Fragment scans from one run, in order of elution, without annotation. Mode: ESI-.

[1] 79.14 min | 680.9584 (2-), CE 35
m/z 206.096; rel 33 | m/z 218.995; rel 39 | m/z 251.424; rel 38 | m/z 279.465; rel 40 | m/z 280.360; rel 43 |
m/z 312.870; rel 45 | m/z 330.883; rel 98 | m/z 381.015; rel 50 | m/z 413.234; rel 60 | m/z 431.007; rel 91 |
m/z 569.488; rel 30 | m/z 592.460; rel 31 | m/z 601.412; rel 31 | m/z 616.996; rel 44 | m/z 635.079; rel 100 |
m/z 637.121; rel 89 | m/z 662.294; rel 85 | m/z 663.777; rel 60

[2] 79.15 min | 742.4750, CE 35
m/z 277.236; rel 13 | m/z 278.301; rel 4 | m/z 412.221; rel 5 | m/z 413.265; rel 4 | m/z 484.942; rel 3 |
m/z 505.295; rel 100 | m/z 506.363; rel 49 | m/z 678.395; rel 2 | m/z 695.767; rel 2 | m/z 696.565; rel 7 |
m/z 722.439; rel 6 | m/z 723.713; rel 3

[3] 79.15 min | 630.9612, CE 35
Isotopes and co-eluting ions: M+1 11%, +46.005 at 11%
m/z 274.310; rel 37 | m/z 281.177; rel 43 | m/z 319.353; rel 28 | m/z 331.072; rel 59 | m/z 503.566; rel 39 |
m/z 509.387; rel 33 | m/z 510.903; rel 29 | m/z 546.889; rel 32 | m/z 553.407; rel 28 | m/z 559.300; rel 35 |
m/z 580.656; rel 30 | m/z 584.281; rel 40 | m/z 585.363; rel 29 | m/z 587.486; rel 52 | m/z 611.059; rel 58 |
m/z 612.713; rel 100 | m/z 613.418; rel 93 | m/z 623.799; rel 38

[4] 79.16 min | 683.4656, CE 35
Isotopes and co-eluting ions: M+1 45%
m/z 255.290; rel 33 | m/z 277.234; rel 100 | m/z 279.265; rel 37 | m/z 421.500; rel 7 | m/z 423.365; rel 12 |
m/z 467.534; rel 5 | m/z 481.368; rel 8 | m/z 497.471; rel 8 | m/z 509.529; rel 6 | m/z 526.314; rel 4 |
m/z 623.469; rel 9 | m/z 625.353; rel 5 | m/z 637.344; rel 8 | m/z 638.017; rel 5 | m/z 639.000; rel 5 |
m/z 653.379; rel 7 | m/z 665.286; rel 12 | m/z 674.477; rel 9

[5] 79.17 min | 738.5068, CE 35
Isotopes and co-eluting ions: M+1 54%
m/z 279.331; rel 100 | m/z 384.112; rel 2 | m/z 458.481; rel 9 | m/z 473.501; rel 2 | m/z 476.353; rel 11 |
m/z 503.804; rel 5 | m/z 530.174; rel 8 | m/z 602.292; rel 3 | m/z 618.326; rel 3 | m/z 621.617; rel 4 |
m/z 630.959; rel 15 | m/z 670.418; rel 7 | m/z 675.019; rel 4 | m/z 692.041; rel 14 | m/z 695.322; rel 2 |
m/z 708.047; rel 8 | m/z 718.066; rel 4 | m/z 719.472; rel 4

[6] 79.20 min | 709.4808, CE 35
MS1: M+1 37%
m/z 279.309; rel 100 | m/z 408.236; rel 3 | m/z 447.351; rel 6 | m/z 448.078; rel 3 | m/z 691.271; rel 4

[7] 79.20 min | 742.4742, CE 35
m/z 412.068; rel 4 | m/z 413.324; rel 2 | m/z 414.195; rel 4 | m/z 487.274; rel 3 | m/z 505.283; rel 100 |
m/z 506.405; rel 63 | m/z 531.056; rel 3 | m/z 584.197; rel 3 | m/z 695.896; rel 7 | m/z 711.386; rel 2

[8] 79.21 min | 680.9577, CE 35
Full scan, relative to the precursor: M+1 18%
m/z 218.964; rel 40 | m/z 277.172; rel 41 | m/z 279.329; rel 100 | m/z 281.207; rel 52 | m/z 318.997; rel 39 |
m/z 329.943; rel 40 | m/z 331.007; rel 58 | m/z 355.149; rel 68 | m/z 361.398; rel 52 | m/z 381.103; rel 37 |
m/z 384.169; rel 61 | m/z 575.277; rel 89 | m/z 589.103; rel 32 | m/z 600.623; rel 33 | m/z 637.171; rel 41 |
m/z 642.152; rel 72 | m/z 660.088; rel 58 | m/z 660.778; rel 44

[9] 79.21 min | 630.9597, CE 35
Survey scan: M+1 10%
m/z 219.058; rel 39 | m/z 269.245; rel 43 | m/z 281.163; rel 17 | m/z 296.040; rel 21 | m/z 331.090; rel 26 |
m/z 373.094; rel 11 | m/z 445.258; rel 19 | m/z 458.454; rel 19 | m/z 541.413; rel 20 | m/z 544.390; rel 14 |
m/z 584.600; rel 25 | m/z 586.378; rel 26 | m/z 587.215; rel 29 | m/z 594.620; rel 40 | m/z 595.388; rel 26 |
m/z 611.150; rel 14 | m/z 613.038; rel 100 | m/z 621.810; rel 18

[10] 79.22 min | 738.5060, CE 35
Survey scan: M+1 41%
m/z 277.154; rel 22 | m/z 482.395; rel 16 | m/z 485.176; rel 12 | m/z 495.574; rel 13 | m/z 539.785; rel 17 |
m/z 555.040; rel 15 | m/z 576.706; rel 30 | m/z 631.032; rel 100 | m/z 642.124; rel 18 | m/z 653.328; rel 52 |
m/z 663.396; rel 27 | m/z 670.580; rel 22 | m/z 671.978; rel 12 | m/z 691.966; rel 25 | m/z 709.362; rel 21 |
m/z 710.129; rel 15 | m/z 719.954; rel 19 | m/z 725.442; rel 36

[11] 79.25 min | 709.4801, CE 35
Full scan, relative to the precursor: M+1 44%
m/z 279.299; rel 100 | m/z 280.238; rel 31 | m/z 397.193; rel 2 | m/z 447.360; rel 12 | m/z 448.426; rel 5 |
m/z 692.457; rel 2

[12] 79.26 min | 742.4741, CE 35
m/z 253.225; rel 2 | m/z 277.347; rel 9 | m/z 279.155; rel 4 | m/z 412.357; rel 2 | m/z 413.190; rel 3 |
m/z 505.292; rel 100 | m/z 506.283; rel 63 | m/z 684.192; rel 3 | m/z 695.969; rel 6 | m/z 697.308; rel 2 |
m/z 722.098; rel 3

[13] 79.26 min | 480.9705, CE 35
m/z 168.998; rel 36 | m/z 219.104; rel 11 | m/z 229.225; rel 11 | m/z 281.067; rel 100 | m/z 330.914; rel 49 |
m/z 335.292; rel 14 | m/z 382.328; rel 14 | m/z 387.361; rel 13 | m/z 409.344; rel 11 | m/z 418.676; rel 29 |
m/z 423.402; rel 24 | m/z 434.453; rel 11 | m/z 435.494; rel 34 | m/z 436.530; rel 11 | m/z 437.503; rel 29 |
m/z 445.444; rel 18 | m/z 462.305; rel 62 | m/z 463.778; rel 55

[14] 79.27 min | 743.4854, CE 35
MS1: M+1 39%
m/z 277.227; rel 2 | m/z 278.114; rel 2 | m/z 279.261; rel 5 | m/z 280.230; rel 6 | m/z 416.494; rel 3 |
m/z 507.322; rel 16 | m/z 508.328; rel 29 | m/z 509.365; rel 24 | m/z 681.024; rel 100 | m/z 699.297; rel 2 |
m/z 740.146; rel 2

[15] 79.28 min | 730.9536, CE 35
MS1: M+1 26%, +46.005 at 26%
m/z 278.216; rel 46 | m/z 279.217; rel 42 | m/z 416.255; rel 28 | m/z 430.318; rel 31 | m/z 481.315; rel 33 |
m/z 510.278; rel 22 | m/z 531.170; rel 27 | m/z 540.743; rel 36 | m/z 546.090; rel 33 | m/z 570.891; rel 39 |
m/z 599.041; rel 33 | m/z 618.255; rel 35 | m/z 639.970; rel 29 | m/z 663.060; rel 27 | m/z 683.920; rel 37 |
m/z 710.998; rel 56 | m/z 712.684; rel 100 | m/z 728.984; rel 26

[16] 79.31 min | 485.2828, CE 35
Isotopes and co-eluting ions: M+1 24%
m/z 280.158; rel 46 | m/z 281.227; rel 6 | m/z 386.288; rel 4 | m/z 413.369; rel 5 | m/z 414.375; rel 2 |
m/z 421.400; rel 37 | m/z 422.382; rel 15 | m/z 427.213; rel 5 | m/z 428.285; rel 23 | m/z 429.284; rel 30 |
m/z 430.347; rel 6 | m/z 455.382; rel 5 | m/z 456.309; rel 3 | m/z 467.222; rel 8 | m/z 469.376; rel 100 |
m/z 470.400; rel 60 | m/z 471.372; rel 10

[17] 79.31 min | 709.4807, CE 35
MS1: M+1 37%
m/z 279.283; rel 100 | m/z 280.212; rel 43 | m/z 281.099; rel 4 | m/z 447.374; rel 14 | m/z 448.411; rel 9 |
m/z 562.302; rel 3 | m/z 664.206; rel 3 | m/z 701.118; rel 2

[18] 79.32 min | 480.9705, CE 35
m/z 168.846; rel 34 | m/z 245.010; rel 32 | m/z 281.092; rel 100 | m/z 330.930; rel 61 | m/z 390.061; rel 15 |
m/z 401.414; rel 12 | m/z 412.303; rel 11 | m/z 417.456; rel 11 | m/z 419.436; rel 16 | m/z 421.384; rel 15 |
m/z 423.330; rel 20 | m/z 435.102; rel 29 | m/z 437.441; rel 22 | m/z 443.188; rel 11 | m/z 448.365; rel 12 |
m/z 462.486; rel 37 | m/z 463.466; rel 53 | m/z 474.959; rel 19

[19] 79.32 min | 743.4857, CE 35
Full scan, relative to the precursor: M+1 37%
m/z 278.343; rel 4 | m/z 279.162; rel 2 | m/z 280.166; rel 5 | m/z 413.499; rel 2 | m/z 415.418; rel 2 |
m/z 483.449; rel 3 | m/z 506.671; rel 3 | m/z 508.329; rel 18 | m/z 509.283; rel 22 | m/z 557.167; rel 2 |
m/z 587.202; rel 3 | m/z 677.066; rel 2 | m/z 680.991; rel 100 | m/z 682.106; rel 3 | m/z 699.796; rel 2 |
m/z 701.118; rel 5 | m/z 708.897; rel 3 | m/z 709.871; rel 4

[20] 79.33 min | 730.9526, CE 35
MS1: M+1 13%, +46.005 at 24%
m/z 269.128; rel 24 | m/z 270.106; rel 22 | m/z 279.275; rel 41 | m/z 357.206; rel 17 | m/z 377.382; rel 23 |
m/z 382.324; rel 30 | m/z 397.653; rel 27 | m/z 414.484; rel 17 | m/z 479.134; rel 25 | m/z 581.095; rel 22 |
m/z 610.742; rel 17 | m/z 663.174; rel 42 | m/z 672.488; rel 20 | m/z 684.079; rel 100 | m/z 685.433; rel 39 |
m/z 687.548; rel 19 | m/z 712.647; rel 43 | m/z 713.313; rel 64

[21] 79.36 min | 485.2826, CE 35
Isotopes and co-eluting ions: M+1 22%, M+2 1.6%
m/z 280.237; rel 50 | m/z 281.262; rel 5 | m/z 372.265; rel 2 | m/z 386.235; rel 6 | m/z 413.323; rel 5 |
m/z 421.429; rel 41 | m/z 422.466; rel 7 | m/z 428.442; rel 28 | m/z 429.291; rel 30 | m/z 430.394; rel 7 |
m/z 455.366; rel 8 | m/z 467.250; rel 5 | m/z 469.304; rel 100 | m/z 470.281; rel 60 | m/z 471.395; rel 8

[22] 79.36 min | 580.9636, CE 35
m/z 168.951; rel 19 | m/z 281.043; rel 100 | m/z 319.101; rel 31 | m/z 331.204; rel 34 | m/z 347.426; rel 23 |
m/z 381.070; rel 100 | m/z 393.302; rel 20 | m/z 411.366; rel 36 | m/z 449.268; rel 24 | m/z 484.140; rel 66 |
m/z 501.287; rel 22 | m/z 518.452; rel 28 | m/z 521.295; rel 29 | m/z 535.142; rel 22 | m/z 542.259; rel 42 |
m/z 552.741; rel 29 | m/z 562.414; rel 43 | m/z 563.346; rel 66

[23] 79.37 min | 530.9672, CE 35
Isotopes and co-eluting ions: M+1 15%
m/z 227.177; rel 33 | m/z 242.069; rel 16 | m/z 281.011; rel 61 | m/z 283.079; rel 30 | m/z 331.027; rel 100 |
m/z 337.875; rel 14 | m/z 388.681; rel 11 | m/z 401.073; rel 13 | m/z 429.405; rel 11 | m/z 434.200; rel 30 |
m/z 435.298; rel 12 | m/z 437.166; rel 12 | m/z 465.429; rel 12 | m/z 486.920; rel 60 | m/z 494.283; rel 69 |
m/z 496.186; rel 13 | m/z 497.263; rel 11 | m/z 512.717; rel 41

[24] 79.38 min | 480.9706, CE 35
m/z 153.049; rel 36 | m/z 168.849; rel 34 | m/z 213.102; rel 21 | m/z 219.072; rel 21 | m/z 225.143; rel 25 |
m/z 245.115; rel 58 | m/z 281.023; rel 76 | m/z 331.056; rel 100 | m/z 392.353; rel 32 | m/z 409.306; rel 21 |
m/z 413.398; rel 23 | m/z 421.318; rel 51 | m/z 423.083; rel 28 | m/z 434.480; rel 22 | m/z 437.326; rel 82 |
m/z 444.675; rel 23 | m/z 462.382; rel 76 | m/z 463.424; rel 63

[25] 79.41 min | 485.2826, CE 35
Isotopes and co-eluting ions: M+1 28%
m/z 280.142; rel 44 | m/z 281.121; rel 6 | m/z 386.261; rel 3 | m/z 413.269; rel 6 | m/z 421.404; rel 46 |
m/z 422.461; rel 8 | m/z 427.472; rel 7 | m/z 428.366; rel 26 | m/z 429.361; rel 30 | m/z 430.403; rel 5 |
m/z 455.230; rel 5 | m/z 467.259; rel 4 | m/z 469.336; rel 100 | m/z 470.340; rel 67 | m/z 471.386; rel 12

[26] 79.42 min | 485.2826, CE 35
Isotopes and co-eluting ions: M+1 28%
m/z 280.191; rel 32 | m/z 281.249; rel 25 | m/z 414.265; rel 3 | m/z 421.360; rel 18 | m/z 422.426; rel 48 |
m/z 423.358; rel 9 | m/z 426.925; rel 3 | m/z 428.242; rel 13 | m/z 429.330; rel 29 | m/z 430.355; rel 24 |
m/z 431.382; rel 6 | m/z 456.385; rel 5 | m/z 467.367; rel 4 | m/z 468.307; rel 9 | m/z 469.320; rel 22 |
m/z 470.385; rel 100 | m/z 471.357; rel 44 | m/z 472.237; rel 5

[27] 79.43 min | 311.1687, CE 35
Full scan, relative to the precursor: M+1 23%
m/z 182.965; rel 100 | m/z 183.981; rel 10 | m/z 197.039; rel 7 | m/z 211.003; rel 3 | m/z 225.200; rel 3 |
m/z 239.280; rel 3 | m/z 247.259; rel 6 | m/z 267.044; rel 4 | m/z 293.213; rel 13

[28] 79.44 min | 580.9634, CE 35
m/z 219.162; rel 29 | m/z 221.896; rel 11 | m/z 281.008; rel 70 | m/z 299.352; rel 12 | m/z 331.117; rel 41 |
m/z 381.097; rel 100 | m/z 469.443; rel 13 | m/z 479.077; rel 12 | m/z 487.356; rel 12 | m/z 495.250; rel 14 |
m/z 502.929; rel 11 | m/z 519.355; rel 23 | m/z 521.196; rel 26 | m/z 534.754; rel 14 | m/z 535.395; rel 38 |
m/z 545.037; rel 25 | m/z 562.855; rel 34 | m/z 563.676; rel 39

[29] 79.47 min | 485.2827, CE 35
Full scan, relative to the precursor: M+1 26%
m/z 280.169; rel 32 | m/z 281.245; rel 29 | m/z 282.086; rel 4 | m/z 414.335; rel 7 | m/z 421.495; rel 14 |
m/z 422.400; rel 42 | m/z 428.249; rel 13 | m/z 429.330; rel 33 | m/z 430.330; rel 29 | m/z 431.231; rel 3 |
m/z 448.057; rel 2 | m/z 450.368; rel 3 | m/z 456.336; rel 4 | m/z 467.494; rel 3 | m/z 469.388; rel 22 |
m/z 470.368; rel 100 | m/z 471.419; rel 46 | m/z 472.382; rel 8

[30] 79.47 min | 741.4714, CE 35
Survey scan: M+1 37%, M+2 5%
m/z 413.171; rel 3 | m/z 505.306; rel 100

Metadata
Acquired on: LTQ-FT (Thermo Fisher Scientific)
Sample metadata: a blank or control run
Study: LC-MS analysis of parsley
